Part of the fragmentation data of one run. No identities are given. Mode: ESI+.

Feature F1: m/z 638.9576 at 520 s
less abundant (10–50 %):
117.0912 / 118.0982 / 157.1066 / 186.1260 / 233.1763 / 244.1623 / 251.1804 / 264.2684 / 360.7426 / 389.2549 / 447.2935 / 448.2968 / 505.3405 / 525.1823 / 582.2452 / 583.2448
abundant (> 50 %):
581.2421 / 637.3057

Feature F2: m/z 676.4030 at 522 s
less abundant (10–50 %):
87.0458 / 95.0871 / 249.1097 / 260.1635 / 288.1591 / 290.1814 / 306.1675 / 323.1868 / 336.1851 / 389.2655 / 490.1997 / 539.5121 / 560.3137 / 564.2682 / 581.2496 / 616.3787 / 617.3790
abundant (> 50 %):
676.4024

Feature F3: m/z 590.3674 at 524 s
low abundance (≤ 10 %):
587.5469
less abundant (10–50 %):
234.1521 / 235.1583 / 244.1325 / 262.1451 / 263.1462 / 280.1566 / 340.2207 / 359.1998 / 418.2183 / 470.3250 / 474.2755 / 478.2382 / 528.3229 / 530.3434 / 531.3464 / 588.3506
abundant (> 50 %):
590.3663

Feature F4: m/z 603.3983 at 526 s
less abundant (10–50 %):
126.0665 / 149.0605 / 176.9921 / 239.0960 / 304.1233 / 306.1362 / 353.2046 / 354.2424 / 409.2655 / 419.2885 / 434.8282 / 437.3351 / 491.2633 / 491.2767 / 521.3997 / 543.3748 / 544.3818
abundant (> 50 %):
603.4010

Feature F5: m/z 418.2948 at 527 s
less abundant (10–50 %):
79.0572 / 109.0632 / 124.9997 / 137.0629 / 169.0620 / 172.1075 / 176.0625 / 184.0741 / 212.1226 / 218.1756 / 228.1286 / 264.2655 / 291.1574 / 334.0562 / 340.3345 / 405.3314
abundant (> 50 %):
306.1659 / 418.2935

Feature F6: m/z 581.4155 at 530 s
less abundant (10–50 %):
216.1404 / 251.1401 / 253.1240 / 264.2700 / 269.1516 / 280.1541 / 289.1938 / 308.2029 / 317.1884 / 335.2030 / 367.2168 / 398.3634 / 409.2731 / 497.3514 / 521.3923
abundant (> 50 %):
283.2649 / 397.3664 / 421.2516

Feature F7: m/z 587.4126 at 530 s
less abundant (10–50 %):
216.1386 / 217.1215 / 218.1173 / 234.1516 / 235.1319 / 244.1310 / 262.1442 / 278.1348 / 281.1456 / 298.1708 / 361.2210 / 422.2582 / 470.3247 / 530.3449 / 585.3852
abundant (> 50 %):
280.1563 / 421.2553 / 587.4127

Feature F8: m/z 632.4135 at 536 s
low abundance (≤ 10 %):
194.1279 / 216.1426 / 402.2677 / 408.1569 / 518.2913 / 521.2850 / 573.3989
less abundant (10–50 %):
251.0942 / 460.2685 / 461.2743 / 462.2692 / 520.2952 / 572.3857 / 575.3531 / 576.3886 / 629.4152 / 630.4203
abundant (> 50 %):
632.4160

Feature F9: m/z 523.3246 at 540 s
less abundant (10–50 %):
113.1339 / 118.0924 / 119.0904 / 121.0726 / 163.1079 / 192.1427 / 220.1469 / 241.0576 / 242.2907 / 264.1161 / 265.1295 / 266.0723 / 297.1504 / 322.2022 / 391.2659 / 412.2049 / 467.2766
abundant (> 50 %):
523.3257

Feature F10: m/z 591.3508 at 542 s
less abundant (10–50 %):
199.1147 / 205.1968 / 217.1219 / 235.1354 / 236.1396 / 260.1398 / 263.1284 / 276.1641 / 281.1404 / 282.1451 / 304.1575 / 310.3130 / 322.1631 / 350.1587 / 419.2060 / 430.3017 / 531.3350
abundant (> 50 %):
591.3511

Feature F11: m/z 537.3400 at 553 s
less abundant (10–50 %):
121.0684 / 167.0723 / 185.0741 / 195.0676 / 237.1329 / 249.1065 / 250.1478 / 264.2679 / 315.1655 / 421.2511 / 477.3242 / 478.3248 / 535.3231
abundant (> 50 %):
211.0586 / 213.0802 / 236.1281 / 254.1409 / 537.3416

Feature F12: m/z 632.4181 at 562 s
less abundant (10–50 %):
91.0562 / 189.0929 / 211.0980 / 227.0931 / 234.1484 / 269.1067 / 270.1086 / 284.1507 / 309.1531 / 310.1397 / 325.1716 / 523.2477 / 575.3615 / 629.4379 / 630.3950
abundant (> 50 %):
209.0817 / 251.0922 / 632.4147

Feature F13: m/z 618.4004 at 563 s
less abundant (10–50 %):
208.1442 / 224.1559 / 233.1490 / 266.1507 / 294.1342 / 375.1512 / 393.9779 / 415.9726 / 421.2652 / 446.2728 / 455.9935 / 475.9962 / 558.5005 / 616.4271 / 618.4009
abundant (> 50 %):
264.2688 / 540.0071 / 557.3910

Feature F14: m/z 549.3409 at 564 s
less abundant (10–50 %):
109.1088 / 121.0647 / 139.0755 / 163.0809 / 167.0741 / 183.0665 / 207.0641 / 225.0778 / 227.0933 / 265.2746 / 282.2870 / 377.1963 / 380.3860 / 437.2208
abundant (> 50 %):
185.0824 / 264.2718 / 411.3856 / 549.3442

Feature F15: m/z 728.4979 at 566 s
low abundance (≤ 10 %):
117.0921 / 125.0062 / 157.1031 / 175.1362 / 195.0014 / 200.1171 / 215.1450 / 273.1883 / 585.4784 / 587.5308 / 589.5179 / 591.5184 / 686.4388
less abundant (10–50 %):
185.0752 / 186.1257 / 685.4327 / 728.4987
abundant (> 50 %):
184.0749

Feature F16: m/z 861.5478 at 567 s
less abundant (10–50 %):
149.0632 / 184.0733 / 341.3101 / 416.1781 / 472.2407 / 528.3052 / 563.2273 / 564.2318 / 581.2372 / 582.2404 / 584.3776 / 619.2931 / 637.2980 / 675.3565 / 732.4200
abundant (> 50 %):
415.1771 / 471.2381 / 527.3025

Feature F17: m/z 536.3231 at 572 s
less abundant (10–50 %):
135.0828 / 158.0678 / 233.1971 / 234.1117 / 249.1739 / 251.0696 / 268.1515 / 280.1199 / 283.2602 / 300.2836 / 300.3387 / 306.1229 / 406.1898 / 464.6573 / 516.5138
abundant (> 50 %):
282.2841 / 360.1812 / 462.2491

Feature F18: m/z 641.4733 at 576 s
low abundance (≤ 10 %):
205.0855 / 263.1507 / 282.1650 / 282.2765 / 298.1631 / 320.1515 / 358.1602 / 586.4042 / 639.4384
less abundant (10–50 %):
207.1422 / 252.2701 / 262.1449 / 264.2698 / 281.1565 / 477.3220 / 478.3284
abundant (> 50 %):
234.1496 / 280.1549

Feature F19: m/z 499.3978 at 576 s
low abundance (≤ 10 %):
85.0322 / 107.0853 / 119.0839 / 157.0972 / 177.0977 / 200.0665 / 203.0807 / 219.1687 / 228.2393 / 251.1894 / 264.2660 / 268.2557 / 357.1565 / 357.1866 / 401.2629 / 497.4033
less abundant (10–50 %):
179.1165
abundant (> 50 %):
499.4001

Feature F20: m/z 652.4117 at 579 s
low abundance (≤ 10 %):
193.0855 / 236.1281 / 244.1364 / 282.2804
less abundant (10–50 %):
224.1020 / 225.1157 / 264.2708 / 283.1162 / 568.4199 / 577.4637 / 589.3663 / 590.4022 / 591.3998 / 649.3912 / 649.4561 / 650.4116 / 652.4094
abundant (> 50 %):
223.0969

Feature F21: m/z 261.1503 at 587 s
low abundance (≤ 10 %):
118.0659 / 120.0425 / 121.0268 / 135.0667 / 148.0738 / 168.0811 / 190.0945
less abundant (10–50 %):
119.0749 / 130.0683 / 134.0637 / 146.0601 / 147.0724 / 170.0636 / 174.0529 / 176.0656 / 184.1019
abundant (> 50 %):
175.0622 / 188.0727

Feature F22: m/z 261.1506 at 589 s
low abundance (≤ 10 %):
93.0665 / 198.1231 / 202.0512
less abundant (10–50 %):
130.0617 / 142.0629 / 146.0605 / 176.0698 / 183.0948 / 184.1021 / 188.0704 / 189.0782 / 202.0866 / 214.1599 / 214.2123 / 217.1081
abundant (> 50 %):
147.0682 / 175.0641

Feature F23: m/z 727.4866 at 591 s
low abundance (≤ 10 %):
213.1397 / 315.2066 / 343.2007 / 542.4875 / 543.4956 / 555.3456 / 563.5107 / 585.4908 / 586.4103 / 589.5168 / 667.4839 / 685.4571 / 725.5540
less abundant (10–50 %):
361.2105 / 379.2250 / 666.4886 / 727.4829
abundant (> 50 %):
184.0760

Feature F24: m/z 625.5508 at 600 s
low abundance (≤ 10 %):
541.0077
less abundant (10–50 %):
115.0865 / 153.0574 / 265.1815 / 295.1698 / 351.3037 / 351.9703 / 352.2879 / 369.3121 / 393.9680 / 456.0011 / 540.0078 / 553.3396 / 622.4263 / 623.0310 / 623.4237 / 624.0306
abundant (> 50 %):
622.0321

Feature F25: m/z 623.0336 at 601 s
less abundant (10–50 %):
125.9905 / 133.0918 / 198.0361 / 237.2181 / 238.1132 / 281.1402 / 311.9413 / 352.2848 / 415.9781 / 456.9129 / 477.9880 / 558.0167 / 620.3682 / 621.4163
abundant (> 50 %):
115.0861 / 351.3022 / 540.0076 / 623.0314

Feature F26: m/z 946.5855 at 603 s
less abundant (10–50 %):
101.0591 / 130.1024 / 131.0382 / 175.1326 / 183.8917 / 322.2276 / 368.1040 / 370.1625 / 373.3552 / 390.1600 / 404.1988 / 405.2214 / 497.2267 / 632.5085 / 780.5460 / 890.5594 / 944.5743
abundant (> 50 %):
946.5873

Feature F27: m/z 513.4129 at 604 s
low abundance (≤ 10 %):
127.0436 / 151.1500 / 185.1418 / 195.0487 / 199.1679 / 211.9371 / 233.1942 / 256.2733 / 283.2787 / 293.3251 / 327.8971 / 335.8129 / 401.2202 / 409.7894 / 457.2846 / 458.8143 / 510.3210
abundant (> 50 %):
513.4119

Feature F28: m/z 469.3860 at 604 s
low abundance (≤ 10 %):
97.0666 / 102.0928 / 210.1150 / 225.0911 / 254.0710 / 263.2073 / 271.3282 / 295.1494 / 318.8003 / 390.3246 / 420.8853 / 425.2766 / 425.3340 / 464.9319 / 466.5363 / 467.2207 / 467.8210
abundant (> 50 %):
469.3876

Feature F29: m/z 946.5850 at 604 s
less abundant (10–50 %):
203.1289 / 257.1760 / 282.1644 / 284.1815 / 314.1395 / 460.1992 / 467.2064 / 505.2950 / 529.2824 / 581.3151 / 693.3466 / 780.5428 / 887.5907 / 941.6083 / 942.5944 / 943.6090 / 944.5695
abundant (> 50 %):
946.5865

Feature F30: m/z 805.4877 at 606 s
low abundance (≤ 10 %):
529.3025 / 565.2242 / 676.3512
less abundant (10–50 %):
149.0606 / 416.1772 / 472.2414 / 528.3048 / 563.2264 / 564.2335 / 581.2327 / 619.2883 / 620.2941 / 675.3596 / 731.4152
abundant (> 50 %):
184.0746 / 415.1767 / 471.2386 / 527.3003

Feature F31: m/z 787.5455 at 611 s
low abundance (≤ 10 %):
86.0988 / 124.0858 / 215.1647 / 275.0841 / 443.2563 / 605.5363 / 627.5255 / 649.5096 / 705.5500 / 706.5342 / 727.5240 / 728.5206 / 729.5284 / 784.5863 / 785.5871
less abundant (10–50 %):
185.0780 / 787.5437
abundant (> 50 %):
184.0755

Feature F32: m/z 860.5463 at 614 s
low abundance (≤ 10 %):
121.0660 / 184.9442 / 194.0807 / 200.1170 / 293.2056 / 335.1972 / 675.6240 / 782.5468
less abundant (10–50 %):
184.0768 / 342.1753 / 360.1854 / 378.1906 / 676.5164 / 804.5116 / 856.5841 / 857.5731 / 858.5263
abundant (> 50 %):
860.5494

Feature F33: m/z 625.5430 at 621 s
low abundance (≤ 10 %):
456.2027
less abundant (10–50 %):
115.0884 / 138.1358 / 149.0611 / 221.0450 / 239.0580 / 265.1329 / 351.3031 / 370.3040 / 399.1371 / 477.9774 / 511.2599 / 512.2642 / 540.0079 / 558.0287 / 622.4769 / 623.0386
abundant (> 50 %):
622.0305

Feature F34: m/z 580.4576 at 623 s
less abundant (10–50 %):
163.1129 / 190.1247 / 192.1377 / 218.1173 / 220.1017 / 236.1287 / 262.1058 / 265.1235 / 282.2895 / 441.2148 / 467.2880 / 497.2776 / 498.2872 / 538.3023 / 539.3273 / 540.3296 / 578.4177
abundant (> 50 %):
264.1234

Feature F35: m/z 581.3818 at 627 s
less abundant (10–50 %):
148.0841 / 191.1320 / 192.1378 / 223.0975 / 236.1285 / 255.1573 / 263.1269 / 264.1228 / 282.1346 / 282.2776 / 397.2256 / 469.2629 / 472.2560 / 497.2815 / 498.2769 / 539.3240 / 539.4517
abundant (> 50 %):
581.3759

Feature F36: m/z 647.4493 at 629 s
less abundant (10–50 %):
81.0723 / 97.8850 / 114.0938 / 123.1198 / 184.0776 / 252.2690 / 282.2801 / 284.2921 / 346.2792 / 390.2776 / 425.2326 / 534.3448 / 538.2286 / 538.3381 / 610.2946 / 645.4732
abundant (> 50 %):
264.2699 / 647.4457

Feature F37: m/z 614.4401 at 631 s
low abundance (≤ 10 %):
179.0672 / 258.0630 / 570.0115 / 572.1064 / 612.3710
less abundant (10–50 %):
207.1050 / 221.0867 / 235.0922 / 239.0551 / 282.2736 / 293.1684 / 390.1948 / 391.1890 / 440.3290 / 502.3122 / 503.3103 / 611.3965
abundant (> 50 %):
614.4385

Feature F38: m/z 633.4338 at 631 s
less abundant (10–50 %):
132.1006 / 155.1202 / 169.0850 / 171.0708 / 177.0892 / 249.1615 / 255.1112 / 264.2675 / 285.1809 / 352.3679 / 405.2588 / 409.1854 / 493.3078 / 521.3041 / 522.3087 / 523.3284 / 630.4897
abundant (> 50 %):
633.4305

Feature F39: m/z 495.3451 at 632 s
low abundance (≤ 10 %):
96.0762 / 108.0586 / 143.1095 / 199.0698 / 252.0442 / 309.1916 / 322.0706
less abundant (10–50 %):
101.0731 / 120.9678 / 227.1358 / 231.7850 / 307.1153 / 383.2201 / 407.2344 / 447.2137 / 455.3085 / 493.2213
abundant (> 50 %):
495.3430

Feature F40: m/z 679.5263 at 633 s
less abundant (10–50 %):
279.1326 / 280.1432 / 363.2595 / 409.2719 / 437.3410 / 465.3352 / 466.3314 / 483.3435 / 521.3943 / 595.4596 / 596.4811 / 607.3941 / 622.4136 / 676.5496 / 677.4108 / 679.5233
abundant (> 50 %):
391.2612 / 392.2653

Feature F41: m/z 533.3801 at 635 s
low abundance (≤ 10 %):
149.1383 / 159.9808 / 174.0532 / 248.1635 / 254.0428 / 254.2499 / 266.1802 / 283.2913 / 309.1346 / 378.3067 / 379.3005 / 531.3906 / 531.4334 / 531.5468
less abundant (10–50 %):
281.2982 / 299.3082 / 533.3779
abundant (> 50 %):
282.2805

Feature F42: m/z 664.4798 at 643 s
less abundant (10–50 %):
264.2715 / 278.1392 / 324.1465 / 334.2010 / 380.2075 / 396.2427 / 436.2719 / 440.2278 / 492.3336 / 493.3302 / 523.4734 / 524.4736 / 550.3768 / 551.3627 / 553.3569
abundant (> 50 %):
552.3533 / 662.4960 / 664.4799

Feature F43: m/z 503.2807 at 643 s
less abundant (10–50 %):
121.9580 / 123.0625 / 128.0629 / 129.0709 / 144.0865 / 157.1646 / 189.0937 / 190.0942 / 217.1203 / 227.1066 / 291.2758 / 337.0804 / 388.3322 / 399.2289 / 457.2798 / 501.3725 / 503.2773
abundant (> 50 %):
143.0871

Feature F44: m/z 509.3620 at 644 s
low abundance (≤ 10 %):
102.0970 / 174.9959 / 188.8716 / 195.0711 / 212.0995 / 222.1367 / 249.2278 / 254.2456 / 353.7766 / 397.1807 / 491.4416
less abundant (10–50 %):
256.2725 / 356.1945 / 357.1996 / 397.2337 / 398.2348 / 398.2673
abundant (> 50 %):
509.3632

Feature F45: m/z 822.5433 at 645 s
less abundant (10–50 %):
115.0792 / 184.0762 / 243.1025 / 283.1178 / 284.1273 / 342.1817 / 349.1296 / 352.1446 / 390.1979 / 420.2010 / 709.4278 / 761.5178 / 819.5755 / 819.5873 / 820.5400
abundant (> 50 %):
819.5269 / 820.5837 / 822.5433

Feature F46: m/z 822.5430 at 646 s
less abundant (10–50 %):
203.0784 / 237.1117 / 291.1814 / 323.1672 / 349.1373 / 538.2598 / 707.4469 / 759.5105 / 761.5226 / 762.5157 / 818.5616 / 818.6231 / 819.7185
abundant (> 50 %):
283.1160 / 819.5277 / 819.5706 / 820.5508 / 822.5438

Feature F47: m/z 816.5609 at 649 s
low abundance (≤ 10 %):
264.2734 / 283.1179 / 293.1752 / 320.1526 / 323.1130 / 464.2256 / 464.3241 / 616.6006 / 638.6007 / 656.6135 / 756.5578 / 758.5472 / 759.4951 / 815.0511
less abundant (10–50 %):
184.0737 / 362.1666 / 814.5354
abundant (> 50 %):
816.5624

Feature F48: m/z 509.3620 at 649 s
low abundance (≤ 10 %):
108.0814 / 188.1047 / 201.1339 / 203.1292 / 239.1084 / 254.2298 / 254.2539 / 256.2687 / 286.1205 / 300.3463 / 356.2130 / 356.6990 / 398.2427 / 399.2358 / 426.2903 / 478.4800
abundant (> 50 %):
397.2374 / 509.3609

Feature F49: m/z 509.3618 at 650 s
low abundance (≤ 10 %):
132.0802 / 189.0929 / 195.1377 / 300.3117 / 399.2557 / 506.4151
less abundant (10–50 %):
88.0763 / 137.0656 / 226.2111 / 241.1352 / 264.2729 / 285.1127 / 356.1979 / 365.9334 / 397.2374 / 398.2408 / 507.3396
abundant (> 50 %):
509.3622

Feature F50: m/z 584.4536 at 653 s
less abundant (10–50 %):
138.1285 / 140.1454 / 216.0314 / 265.1655 / 274.1945 / 282.2866 / 288.1902 / 338.2509 / 415.9128 / 506.3504 / 582.3843
abundant (> 50 %):
124.1141 / 233.1731 / 242.1385 / 255.1591 / 274.1637 / 299.3100 / 311.2981

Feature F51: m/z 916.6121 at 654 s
low abundance (≤ 10 %):
245.7936 / 358.1802 / 726.4893 / 858.6471
less abundant (10–50 %):
99.0844 / 131.0362 / 157.1047 / 344.1955 / 376.1987 / 378.1950 / 392.2120 / 434.2559 / 553.3910 / 856.6000 / 857.5958 / 913.6558 / 914.5969
abundant (> 50 %):
916.6155

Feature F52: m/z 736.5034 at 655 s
less abundant (10–50 %):
164.0099 / 184.0759 / 221.0815 / 239.0916 / 240.0961 / 257.1072 / 279.0881 / 554.3983 / 575.4992 / 597.4814 / 599.5059 / 623.3822 / 675.4723 / 696.4592 / 732.5267 / 733.4912
abundant (> 50 %):
734.5147 / 736.5040

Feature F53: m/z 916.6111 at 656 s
low abundance (≤ 10 %):
125.0684 / 259.1754 / 293.1752 / 360.1795 / 377.1803 / 379.2009 / 384.2921 / 427.1806 / 531.3467 / 551.3398 / 591.5150 / 707.4556 / 747.5079 / 912.6419 / 914.6439
less abundant (10–50 %):
378.1953 / 914.5949
abundant (> 50 %):
916.6105

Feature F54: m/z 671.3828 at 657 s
low abundance (≤ 10 %):
248.1363 / 271.2462 / 307.2403 / 327.2205 / 449.2583
less abundant (10–50 %):
133.0802 / 223.1387 / 266.9938 / 311.2954 / 323.2318 / 431.2699 / 614.5590 / 615.5894 / 646.9268 / 669.3247 / 669.4483 / 669.5359
abundant (> 50 %):
671.3813

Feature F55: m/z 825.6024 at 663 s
less abundant (10–50 %):
184.0744 / 260.1589 / 265.1044 / 284.1179 / 295.1183 / 306.1721 / 332.1470 / 335.1713 / 350.1622 / 394.1806 / 464.3076 / 486.3574 / 768.5344 / 821.5387
abundant (> 50 %):
283.1194 / 334.1671 / 352.1778 / 353.1793

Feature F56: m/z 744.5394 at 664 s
low abundance (≤ 10 %):
105.0586 / 184.0760 / 185.0795 / 234.1544 / 251.0911 / 262.1467 / 308.1482 / 460.2759 / 520.2867 / 601.5183 / 605.5545 / 632.4206 / 688.4716 / 741.5776
less abundant (10–50 %):
603.5322 / 604.5385 / 742.5245
abundant (> 50 %):
744.5358

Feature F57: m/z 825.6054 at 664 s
less abundant (10–50 %):
283.1164 / 288.1628 / 295.1116 / 304.1635 / 306.1653 / 332.1498 / 333.1445 / 339.1012 / 353.1772 / 370.1955 / 464.3021 / 524.3184 / 768.5515 / 770.5491 / 822.5250 / 823.5297
abundant (> 50 %):
334.1670 / 352.1765

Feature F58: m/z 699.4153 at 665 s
low abundance (≤ 10 %):
121.1012 / 144.0742 / 237.1511 / 255.2258 / 256.2716 / 264.2631 / 281.2504 / 340.2243 / 345.2291 / 521.5247 / 539.4701 / 563.5101 / 582.3990 / 625.3745 / 640.9200 / 697.4912
less abundant (10–50 %):
184.0756
abundant (> 50 %):
699.4141

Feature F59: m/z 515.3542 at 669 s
low abundance (≤ 10 %):
250.1730 / 256.2971 / 284.2755 / 426.8108
less abundant (10–50 %):
125.0885 / 171.1178 / 272.2952 / 301.8050 / 317.9704 / 371.1804 / 397.3942 / 452.1581 / 461.7187 / 469.3159 / 512.5046 / 513.4199 / 513.5327
abundant (> 50 %):
515.3545

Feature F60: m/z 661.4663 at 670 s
low abundance (≤ 10 %):
195.1378 / 252.2601 / 291.2083 / 295.1944 / 306.2487 / 335.2417 / 439.1958 / 479.3221 / 489.3179 / 507.3290 / 523.4711 / 549.3466 / 551.3522 / 658.5270
less abundant (10–50 %):
277.1783 / 297.2106 / 477.3186
abundant (> 50 %):
661.4655

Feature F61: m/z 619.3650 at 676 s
less abundant (10–50 %):
125.0955 / 198.0870 / 208.2066 / 227.9669 / 250.2490 / 269.9424 / 284.8193 / 375.2018 / 393.9576 / 415.0020 / 531.0093 / 573.3676 / 584.5947 / 616.5728 / 617.5561
abundant (> 50 %):
262.2517 / 540.0032 / 617.5061

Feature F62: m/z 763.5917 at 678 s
less abundant (10–50 %):
157.1023 / 164.0080 / 177.1349 / 184.0762 / 185.0764 / 186.0762 / 215.1441 / 258.1622 / 283.1539 / 308.1463 / 543.5455 / 627.5279 / 692.7976 / 719.5494 / 759.5646 / 761.5198
abundant (> 50 %):
760.5018 / 763.5944

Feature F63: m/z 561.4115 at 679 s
less abundant (10–50 %):
86.1004 / 133.1077 / 175.0376 / 179.1138 / 281.3032 / 282.2783 / 288.1930 / 299.3079 / 310.3091 / 405.3464 / 441.3762 / 449.2865 / 515.3120 / 557.5042 / 558.5516 / 561.4129
abundant (> 50 %):
559.3834 / 559.5132

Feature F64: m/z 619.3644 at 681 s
less abundant (10–50 %):
112.0816 / 211.1280 / 226.1216 / 262.2528 / 263.2498 / 269.9357 / 270.9785 / 297.2882 / 318.7973 / 331.9570 / 413.9766 / 415.9742 / 478.9717 / 540.0042 / 558.0190 / 573.3589 / 617.4703
abundant (> 50 %):
619.3646

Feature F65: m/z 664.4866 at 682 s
low abundance (≤ 10 %):
297.2057 / 377.1947 / 490.3277 / 551.3521
less abundant (10–50 %):
133.0694 / 179.0766 / 207.0658 / 225.0792 / 226.0804 / 227.0938 / 489.3186 / 549.3412 / 601.4449 / 603.4616 / 604.4618 / 664.4854
abundant (> 50 %):
661.4690 / 662.4721

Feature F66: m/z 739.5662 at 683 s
less abundant (10–50 %):
164.0103 / 207.1368 / 234.1482 / 244.1401 / 280.1604 / 302.2074 / 391.2874 / 575.5048 / 576.4368 / 597.4932 / 599.4980 / 601.5158 / 682.4962 / 683.5139 / 735.4562
abundant (> 50 %):
308.1508 / 575.4287 / 739.5617

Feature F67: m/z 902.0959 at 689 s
less abundant (10–50 %):
101.0967 / 123.0644 / 186.1543 / 206.1398 / 215.1447 / 229.1443 / 258.1609 / 284.9084 / 287.1884 / 403.2635 / 476.3542 / 591.3591 / 780.5599 / 840.0031 / 899.6076 / 902.0903
abundant (> 50 %):
200.1220 / 203.1284

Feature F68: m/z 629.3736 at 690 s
low abundance (≤ 10 %):
97.1058 / 112.1256 / 117.0902 / 155.0981 / 179.0343 / 185.9379 / 237.2236 / 265.1913 / 298.2002 / 317.2098 / 322.2026 / 377.2253 / 386.2004 / 419.0036 / 497.2704
less abundant (10–50 %):
115.0861 / 626.5623
abundant (> 50 %):
629.3710

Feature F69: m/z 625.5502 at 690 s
less abundant (10–50 %):
115.0872 / 333.2916 / 340.3637 / 351.3019 / 352.2872 / 439.2008 / 440.2125 / 496.2697 / 496.3582 / 540.0038 / 551.3368 / 552.3270 / 622.1377 / 623.0338 / 623.2062 / 625.5562
abundant (> 50 %):
495.2660 / 622.0238

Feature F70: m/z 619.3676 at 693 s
less abundant (10–50 %):
141.1637 / 176.0755 / 197.0861 / 211.2113 / 245.9339 / 309.2857 / 332.9377 / 352.3195 / 363.3064 / 475.9885 / 558.0215 / 573.3787 / 596.4131 / 617.4435 / 617.5693
abundant (> 50 %):
540.0064 / 616.5737 / 619.3667

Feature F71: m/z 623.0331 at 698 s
less abundant (10–50 %):
115.0897 / 243.9614 / 247.9280 / 265.3077 / 292.9216 / 316.9572 / 341.2258 / 352.3157 / 393.9617 / 475.9955 / 478.0024 / 511.2868 / 541.0330 / 597.9869 / 620.3705 / 621.4091
abundant (> 50 %):
540.0074 / 623.0308

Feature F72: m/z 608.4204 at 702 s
low abundance (≤ 10 %):
121.1053 / 184.0773 / 261.1662 / 310.3069 / 405.1501 / 435.2458 / 504.8965 / 519.3588 / 563.5436 / 588.5253
less abundant (10–50 %):
133.0801 / 268.3088 / 283.2602 / 344.2502 / 441.2172 / 588.8823 / 605.4184
abundant (> 50 %):
608.4176

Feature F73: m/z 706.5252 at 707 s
less abundant (10–50 %):
117.0903 / 124.0889 / 139.1167 / 152.1515 / 243.0995 / 440.3007 / 474.3227 / 482.2771 / 493.3342 / 530.3766 / 548.4066 / 563.5005 / 578.5157 / 587.4453 / 594.3959 / 595.4014
abundant (> 50 %):
184.0739 / 706.5239

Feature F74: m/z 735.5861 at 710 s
low abundance (≤ 10 %):
184.0723 / 335.2669 / 395.2256 / 465.8112 / 539.4089 / 605.4554 / 606.4362 / 695.4596
less abundant (10–50 %):
279.1374 / 303.1375 / 391.3234 / 392.2655 / 409.2726 / 521.3950 / 522.4002 / 651.5262 / 735.5912
abundant (> 50 %):
391.2619

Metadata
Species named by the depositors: Homo sapiens
Mass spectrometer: maXis
Study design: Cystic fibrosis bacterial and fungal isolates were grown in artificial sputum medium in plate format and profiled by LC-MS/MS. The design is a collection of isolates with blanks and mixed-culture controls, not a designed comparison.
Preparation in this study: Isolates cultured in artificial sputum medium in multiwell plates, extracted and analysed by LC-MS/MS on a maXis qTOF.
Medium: artificial sputum medium
Material: culture
Dataset: CF Strains ASM Media
